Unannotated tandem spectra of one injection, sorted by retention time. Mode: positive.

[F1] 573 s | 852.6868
TALL (> 50 %): 184.0739
MEDIUM (10–50 %): 86.0966; 125.0003
SHORT (≤ 10 %): 64.9568; 167.9990; 262.7912; 266.7724; 406.1103; 525.5074; 611.5363

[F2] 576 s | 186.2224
TALL (> 50 %): 186.2224
MEDIUM (10–50 %): 57.0703; 130.1595
SHORT (≤ 10 %): 74.0967; 128.1437

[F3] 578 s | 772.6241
TALL (> 50 %): 184.0741
MEDIUM (10–50 %): 86.0967; 125.0004
SHORT (≤ 10 %): 60.0812; 772.6233

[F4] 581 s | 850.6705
TALL (> 50 %): 184.0740
MEDIUM (10–50 %): 86.0967; 125.0001
SHORT (≤ 10 %): 168.9183; 385.4576; 580.1094; 701.7256; 774.3943; 806.9415; 850.6613

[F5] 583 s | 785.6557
TALL (> 50 %): 184.0740
MEDIUM (10–50 %): 86.0968; 125.0002

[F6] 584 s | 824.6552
TALL (> 50 %): 184.0740
MEDIUM (10–50 %): 86.0967; 125.0004
SHORT (≤ 10 %): 60.0811; 824.6555

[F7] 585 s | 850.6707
TALL (> 50 %): 184.0741
MEDIUM (10–50 %): 86.0967; 125.0000
SHORT (≤ 10 %): 98.9844; 850.6678

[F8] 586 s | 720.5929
TALL (> 50 %): 184.0740
MEDIUM (10–50 %): 86.0967; 125.0003
SHORT (≤ 10 %): 60.0812; 720.5923

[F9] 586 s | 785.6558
TALL (> 50 %): 184.0741
MEDIUM (10–50 %): 86.0967; 125.0004
SHORT (≤ 10 %): 60.0812

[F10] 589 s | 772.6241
TALL (> 50 %): 184.0741
MEDIUM (10–50 %): 86.0967; 125.0003
SHORT (≤ 10 %): 772.6257

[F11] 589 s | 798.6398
TALL (> 50 %): 184.0741
MEDIUM (10–50 %): 86.0968; 125.0004
SHORT (≤ 10 %): 60.0812; 798.6414

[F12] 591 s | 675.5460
TALL (> 50 %): 184.0741
MEDIUM (10–50 %): 86.0967; 125.0004

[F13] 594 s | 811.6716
TALL (> 50 %): 184.0740
MEDIUM (10–50 %): 86.0967; 125.0003

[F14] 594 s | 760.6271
TALL (> 50 %): 184.0741
MEDIUM (10–50 %): 86.0967; 125.0004
SHORT (≤ 10 %): 760.6207

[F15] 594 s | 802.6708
TALL (> 50 %): 184.0741
MEDIUM (10–50 %): 86.0967; 125.0004; 802.6696
SHORT (≤ 10 %): 60.0811

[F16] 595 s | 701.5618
TALL (> 50 %): 184.0741
MEDIUM (10–50 %): 86.0967; 125.0002
SHORT (≤ 10 %): 60.0812

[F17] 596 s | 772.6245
TALL (> 50 %): 184.0740
MEDIUM (10–50 %): 86.0966; 125.0002
SHORT (≤ 10 %): 60.0813; 772.6204

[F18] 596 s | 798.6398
TALL (> 50 %): 184.0741
MEDIUM (10–50 %): 86.0967; 125.0003

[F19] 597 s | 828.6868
TALL (> 50 %): 184.0740
MEDIUM (10–50 %): 86.0967; 125.0003
SHORT (≤ 10 %): 60.0813; 828.6866

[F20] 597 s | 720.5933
TALL (> 50 %): 184.0743
MEDIUM (10–50 %): 86.0967; 125.0004
SHORT (≤ 10 %): 366.7711; 469.5443; 534.0704

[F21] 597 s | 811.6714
TALL (> 50 %): 184.0741
MEDIUM (10–50 %): 86.0967; 125.0004
SHORT (≤ 10 %): 60.0812

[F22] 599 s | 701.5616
TALL (> 50 %): 184.0740
MEDIUM (10–50 %): 86.0968; 125.0002

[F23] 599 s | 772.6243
TALL (> 50 %): 184.0740
MEDIUM (10–50 %): 86.0968; 125.0005; 772.6193
SHORT (≤ 10 %): 96.8986; 280.7212; 350.4163; 439.6763

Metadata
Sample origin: Homo sapiens
Mass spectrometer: Q Exactive
Treatment: before Trikafta
Clinical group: cystic fibrosis
Dataset: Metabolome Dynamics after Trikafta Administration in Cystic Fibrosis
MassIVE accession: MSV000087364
